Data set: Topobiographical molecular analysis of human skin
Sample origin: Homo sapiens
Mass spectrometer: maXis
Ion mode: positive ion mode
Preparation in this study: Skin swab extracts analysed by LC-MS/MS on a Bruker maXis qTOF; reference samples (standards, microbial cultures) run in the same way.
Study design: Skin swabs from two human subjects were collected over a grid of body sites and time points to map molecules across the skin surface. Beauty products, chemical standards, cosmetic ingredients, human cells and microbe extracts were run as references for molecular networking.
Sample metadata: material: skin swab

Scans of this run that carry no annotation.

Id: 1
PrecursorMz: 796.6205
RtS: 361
mzs: [107.082, 118.082, 121.068, 129.971, 133.084, 167.087, 179.011, 233.190, 234.195, 236.031, 303.243, 327.206, 434.094, 466.207, 708.174, 779.510, 780.510, 794.491]
intensities: [29, 27, 29, 29, 28, 27, 27, 100, 39, 26, 27, 27, 27, 27, 47, 92, 37, 27]

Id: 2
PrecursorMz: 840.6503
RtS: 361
mzs: [109.068, 118.067, 121.047, 131.086, 143.086, 173.118, 233.189, 253.145, 287.142, 291.193, 341.137, 399.122, 434.065, 670.691, 688.139, 823.530, 825.547, 838.484]
intensities: [34, 34, 33, 38, 34, 33, 50, 39, 36, 34, 34, 34, 45, 38, 34, 100, 42, 48]

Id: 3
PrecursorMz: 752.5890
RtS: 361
mzs: [91.054, 116.062, 119.087, 136.079, 147.114, 177.114, 233.190, 287.041, 364.691, 380.218, 424.717, 454.336, 463.245, 519.592, 720.236, 720.550, 735.493, 736.499]
intensities: [29, 23, 22, 23, 27, 45, 70, 27, 23, 23, 24, 23, 26, 23, 24, 23, 100, 38]

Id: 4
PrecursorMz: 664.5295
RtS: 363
mzs: [105.033, 122.069, 133.086, 142.062, 147.079, 233.189, 234.193, 277.219, 278.218, 287.183, 321.238, 323.117, 341.174, 365.132, 366.138, 427.100, 647.440, 648.436]
intensities: [68, 27, 45, 27, 29, 57, 30, 41, 29, 28, 43, 28, 36, 100, 39, 29, 97, 35]

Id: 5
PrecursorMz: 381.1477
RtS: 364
mzs: [105.033, 106.038, 107.043, 150.983, 163.075, 165.075, 209.042, 252.008, 255.994, 258.002, 270.013, 310.049, 311.051, 316.004, 317.001, 328.058, 329.066, 334.017]
intensities: [100, 19, 9, 13, 65, 9, 10, 13, 13, 9, 12, 34, 10, 14, 10, 17, 12, 13]

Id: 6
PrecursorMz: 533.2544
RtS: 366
mzs: [105.034, 163.075, 362.128, 363.131, 381.101, 399.111, 503.136]
intensities: [12, 10, 100, 14, 5, 8, 13]

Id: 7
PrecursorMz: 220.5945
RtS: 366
mzs: [99.080, 105.033, 118.001, 148.987, 160.992, 163.077, 164.076, 175.001, 179.002, 184.004, 197.014, 199.004, 209.002, 209.066, 210.065, 215.023, 218.036, 218.070]
intensities: [6, 37, 7, 6, 16, 13, 8, 6, 14, 6, 10, 6, 6, 100, 11, 11, 6, 26]

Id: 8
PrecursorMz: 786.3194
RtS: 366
mzs: [105.033, 111.085, 159.099, 160.994, 163.077, 179.000, 197.013, 215.019, 322.055, 340.070, 365.137, 444.096, 445.102, 446.101, 462.105, 463.113, 464.117, 465.117]
intensities: [26, 6, 6, 8, 16, 8, 14, 6, 7, 10, 6, 100, 24, 10, 66, 23, 13, 8]

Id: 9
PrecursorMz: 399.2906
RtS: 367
mzs: [101.098, 105.032, 143.010, 163.075, 199.073, 200.074, 201.083, 225.086, 243.097, 299.162, 300.166, 342.181, 360.081, 370.083, 381.283]
intensities: [7, 8, 10, 27, 95, 14, 7, 8, 6, 100, 9, 4, 4, 6, 5]

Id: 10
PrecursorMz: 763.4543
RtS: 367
mzs: [146.981, 221.055, 321.145, 365.137, 366.141, 419.077, 421.232, 422.237, 423.236]
intensities: [6, 5, 5, 13, 5, 5, 100, 21, 5]

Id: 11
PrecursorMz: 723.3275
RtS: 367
mzs: [381.111, 382.113, 383.115]
intensities: [100, 23, 12]

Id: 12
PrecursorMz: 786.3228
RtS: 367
mzs: [105.033, 155.065, 163.073, 179.001, 215.020, 221.136, 322.055, 340.071, 365.152, 381.101, 443.245, 444.096, 445.097, 462.106, 463.115, 464.107, 605.235, 617.327]
intensities: [16, 6, 21, 13, 16, 6, 8, 13, 9, 8, 7, 100, 24, 77, 14, 18, 6, 8]

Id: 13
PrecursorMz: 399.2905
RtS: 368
mzs: [95.082, 101.094, 102.099, 124.999, 143.011, 163.076, 199.074, 200.077, 201.076, 225.085, 240.099, 243.100, 244.095, 260.894, 299.161, 300.163, 346.279, 361.183]
intensities: [5, 8, 6, 7, 7, 12, 100, 20, 5, 11, 6, 9, 6, 6, 95, 12, 5, 5]

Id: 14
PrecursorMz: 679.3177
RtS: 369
mzs: [337.105, 338.107, 365.136, 366.140]
intensities: [29, 9, 100, 18]

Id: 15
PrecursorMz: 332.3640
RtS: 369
mzs: [91.054, 105.033, 106.037, 107.072, 121.106, 132.976, 139.045, 149.060, 150.062, 205.082, 209.111, 240.268, 245.109, 253.991, 263.101, 275.238, 277.212, 317.275]
intensities: [5, 26, 6, 7, 6, 5, 7, 100, 12, 5, 5, 5, 5, 5, 6, 6, 6, 5]

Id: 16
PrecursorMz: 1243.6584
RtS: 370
mzs: [91.054, 132.092, 183.115, 231.124, 269.143, 295.165, 823.386, 883.406, 884.426, 945.417, 1003.434, 1005.455, 1063.468, 1066.472, 1123.489, 1124.504, 1184.525, 1239.590]
intensities: [53, 51, 64, 49, 45, 53, 58, 56, 49, 51, 100, 82, 84, 60, 49, 58, 49, 45]

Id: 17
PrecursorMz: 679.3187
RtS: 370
mzs: [337.106, 338.106, 365.136, 366.139, 367.141]
intensities: [51, 13, 100, 24, 5]

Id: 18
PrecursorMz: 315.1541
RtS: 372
mzs: [105.033, 106.045, 149.060, 150.062, 153.025, 191.061, 207.175, 219.215, 232.128, 262.035, 263.233, 279.124, 279.233, 283.268, 295.080, 295.230, 299.206, 313.103]
intensities: [42, 4, 100, 16, 5, 4, 4, 6, 5, 5, 5, 6, 6, 5, 5, 6, 4, 4]

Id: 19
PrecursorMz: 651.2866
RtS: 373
mzs: [171.102, 201.169, 297.222, 319.192, 334.161, 337.105, 338.107, 339.077, 339.118]
intensities: [4, 4, 4, 6, 7, 100, 16, 4, 10]

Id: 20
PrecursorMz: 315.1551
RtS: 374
mzs: [105.033, 106.035, 128.081, 128.960, 147.118, 149.058, 150.029, 150.062, 161.127, 178.097, 185.885, 195.044, 210.877, 235.216, 261.218, 262.221, 272.025, 293.065]
intensities: [38, 5, 6, 7, 6, 100, 7, 13, 6, 8, 5, 8, 6, 7, 7, 6, 8, 6]

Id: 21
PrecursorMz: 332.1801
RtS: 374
mzs: [91.054, 105.034, 106.037, 149.059, 157.079, 163.068, 199.902]
intensities: [4, 25, 6, 100, 4, 4, 4]

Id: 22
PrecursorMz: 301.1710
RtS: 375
mzs: [127.077, 133.104, 135.116, 169.949, 171.008, 192.029, 223.017, 245.074, 245.232, 246.083, 262.138, 263.084, 263.233, 267.232, 271.084, 275.157, 281.060, 286.170]
intensities: [54, 42, 38, 42, 37, 48, 42, 100, 37, 25, 44, 40, 44, 42, 38, 37, 42, 38]

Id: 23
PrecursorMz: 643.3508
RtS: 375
mzs: [102.071, 163.079, 169.102, 175.127, 219.127, 301.147, 365.136, 366.141, 367.139, 397.749, 506.345, 566.293, 628.456]
intensities: [6, 5, 4, 6, 5, 5, 100, 24, 11, 4, 4, 4, 5]

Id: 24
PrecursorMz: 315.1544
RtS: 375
mzs: [91.056, 105.033, 106.035, 149.059, 150.066, 158.063, 211.059, 215.177, 229.064, 233.111, 251.147, 260.162, 263.253, 275.155, 295.042, 295.189, 296.160, 313.156]
intensities: [6, 34, 6, 100, 19, 7, 6, 8, 6, 6, 8, 6, 7, 7, 6, 6, 6, 8]

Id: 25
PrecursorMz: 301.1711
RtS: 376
mzs: [109.102, 131.036, 141.161, 163.117, 165.165, 167.022, 171.117, 177.061, 237.922, 239.043, 258.150, 264.241, 266.222, 270.018, 281.239, 285.064, 287.058, 297.133]
intensities: [74, 81, 89, 78, 81, 74, 89, 81, 81, 85, 85, 78, 85, 78, 89, 74, 89, 100]

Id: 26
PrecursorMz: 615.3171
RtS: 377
mzs: [227.201, 228.204, 337.105, 338.109, 339.116, 597.419, 598.426]
intensities: [39, 5, 100, 24, 4, 7, 7]

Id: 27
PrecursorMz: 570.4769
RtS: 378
mzs: [149.024, 165.101, 189.166, 205.081, 221.136, 227.200, 228.204, 237.150, 261.122, 279.164, 293.178, 359.275, 360.280, 377.239, 496.792, 553.396, 554.396, 568.217]
intensities: [9, 5, 5, 6, 6, 100, 19, 5, 5, 14, 6, 12, 8, 5, 5, 38, 9, 6]

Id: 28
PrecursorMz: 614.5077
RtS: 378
mzs: [227.200, 228.203, 301.128, 337.104, 338.107, 339.108, 595.399, 597.425, 598.405, 612.413]
intensities: [27, 4, 5, 100, 27, 4, 5, 11, 4, 5]

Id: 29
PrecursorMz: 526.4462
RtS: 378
mzs: [133.087, 135.077, 149.061, 177.110, 221.141, 227.201, 228.205, 229.213, 301.144, 509.364, 510.368, 519.330]
intensities: [6, 4, 4, 6, 7, 100, 11, 6, 5, 36, 11, 4]

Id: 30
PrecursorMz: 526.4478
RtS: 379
mzs: [117.090, 121.066, 131.084, 133.090, 145.103, 156.070, 191.105, 227.124, 227.201, 228.204, 323.178, 407.210, 455.253, 509.366, 511.379, 515.849, 516.271, 524.419]
intensities: [8, 9, 9, 7, 7, 7, 7, 7, 100, 22, 7, 8, 9, 34, 13, 13, 7, 8]
